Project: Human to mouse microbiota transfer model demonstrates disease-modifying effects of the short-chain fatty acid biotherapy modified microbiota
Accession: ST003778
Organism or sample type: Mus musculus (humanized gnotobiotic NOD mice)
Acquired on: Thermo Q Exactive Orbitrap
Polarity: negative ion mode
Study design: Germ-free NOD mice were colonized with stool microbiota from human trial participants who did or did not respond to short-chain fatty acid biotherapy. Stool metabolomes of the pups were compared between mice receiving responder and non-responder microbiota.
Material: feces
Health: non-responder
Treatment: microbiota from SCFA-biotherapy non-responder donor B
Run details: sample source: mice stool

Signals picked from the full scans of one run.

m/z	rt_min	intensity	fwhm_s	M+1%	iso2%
202.0718	8.19	1.5e6	45	-	-
318.1667	8.19	1.5e6	36	-	-
232.0471	8.19	4.5e5	16	-	-
321.1449	8.19	3.7e5	15	-	-
364.1622	8.19	2.6e5	6	-	-
150.0558	8.19	2.5e5	11	-	-
162.0559	8.20	7.2e5	13	-	-
405.2017	8.20	5.0e5	19	49	-
247.0606	8.20	4.4e5	15	-	-
180.0300	8.20	4.1e5	17	-	-
267.0179	8.20	3.6e5	15	-	-
168.0300	8.20	3.2e5	25	-	-
376.1543	8.20	3.1e5	24	-	-
227.0927	8.20	3.0e5	11	-	-
311.1245	8.22	2.1e6	30	-	-
188.1121	8.22	5.6e5	65	-	-
170.0457	8.22	4.2e5	34	-	-
371.2182	8.22	3.2e5	25	-	-
443.1782	8.22	2.7e5	5	-	-
331.0829	8.22	2.5e5	22	-	-
215.0926	8.22	2.5e5	31	-	-
153.0667	8.22	2.4e5	8	-	-
333.0073	8.23	1.2e6	35	-	-
278.1146	8.23	1.1e6	33	-	-
405.2499	8.23	5.1e5	25	-	-
381.1914	8.23	4.8e5	35	-	-
254.1144	8.23	4.6e5	31	-	-
152.0716	8.23	3.7e5	25	-	-
197.0645	8.25	4.3e5	15	-	-
306.0974	8.25	2.9e5	5	-	-
145.0141	8.26	1.9e6	14	-	-
333.1344	8.26	1.7e6	19	31	-
211.0279	8.26	8.2e5	15	-	-
980.4622	8.26	3.6e5	15	-	-
430.1350	8.26	3.0e5	9	-	-
163.0498	8.28	6.6e5	20	-	-
399.0812	8.28	3.6e5	10	-	-
125.0355	8.28	3.2e5	24	-	-
152.0352	8.28	2.8e5	25	-	-
241.0829	8.28	2.7e5	13	-	-
260.9588	8.29	8.1e5	13	-	-
371.0615	8.29	4.5e5	19	-	-
161.0314	8.29	4.4e5	10	-	-
109.0293	8.29	3.5e5	28	-	-
372.1291	8.29	3.3e5	11	-	-
185.0816	8.29	2.4e5	6	-	-
350.1832	8.31	3.9e5	15	-	-
162.0229	8.31	3.7e5	31	-	-
205.0173	8.31	3.3e5	15	-	-
327.1080	8.31	3.2e5	16	-	-
163.0069	8.31	3.0e5	10	-	-
337.0924	8.31	2.6e5	19	-	-
276.1093	8.32	4.3e5	50	-	-
126.0671	8.32	3.9e5	11	-	-
308.0997	8.32	3.2e5	16	-	-
171.5877	8.32	2.4e5	17	-	-
141.0192	8.35	1.7e6	17	-	-
258.9610	8.35	6.6e5	15	-	-
299.0757	8.35	6.4e5	47	-	-
222.1246	8.35	5.8e5	29	-	-
289.5660	8.35	5.6e5	26	-	-
399.2720	8.35	4.5e5	53	-	-
300.0723	8.35	4.3e5	35	-	-
141.0556	8.35	3.2e5	23	-	-
381.1321	8.35	2.6e5	11	-	-
127.0034	8.35	2.4e5	10	-	-
357.1184	8.37	2.0e6	15	-	-
372.2135	8.37	8.0e5	18	-	-
226.0179	8.37	5.9e5	14	-	-
347.1252	8.37	3.8e5	13	-	-
343.1293	8.37	3.6e5	22	-	-
229.0818	8.37	3.6e5	25	-	-
224.0668	8.37	3.3e5	33	-	-
317.0862	8.37	2.6e5	23	-	-
305.1604	8.37	2.5e5	15	-	-
579.1347	8.38	9.6e5	25	-	-
316.1035	8.38	4.5e5	28	-	-
197.0564	8.38	3.8e5	55	-	-
979.9616	8.38	3.4e5	13	-	-
301.1403	8.38	2.7e5	15	-	-
449.1305	8.38	2.4e5	10	-	-
289.0642	8.40	1.3e6	20	-	-
359.1153	8.40	4.5e5	19	-	-
271.1301	8.40	2.5e5	22	-	-
160.0614	8.41	8.8e5	34	-	-
155.0712	8.41	6.3e5	33	-	-
329.1351	8.41	3.6e5	47	-	-
185.6033	8.41	3.5e5	18	-	-
298.1294	8.41	2.9e5	7	-	-
427.1731	8.41	2.7e5	9	-	-
183.0297	8.43	1.5e6	21	-	-
125.8997	8.43	7.6e5	144	-	-
503.2491	8.43	4.0e5	37	-	-
433.1251	8.43	3.7e5	20	-	-
398.1401	8.43	3.3e5	29	-	-
480.2176	8.43	3.1e5	28	-	-
111.0449	8.43	2.5e5	8	-	-
186.0409	8.43	2.5e5	16	-	-
371.2659	8.44	9.5e5	46	-	-
133.0582	8.44	6.3e5	66	-	-
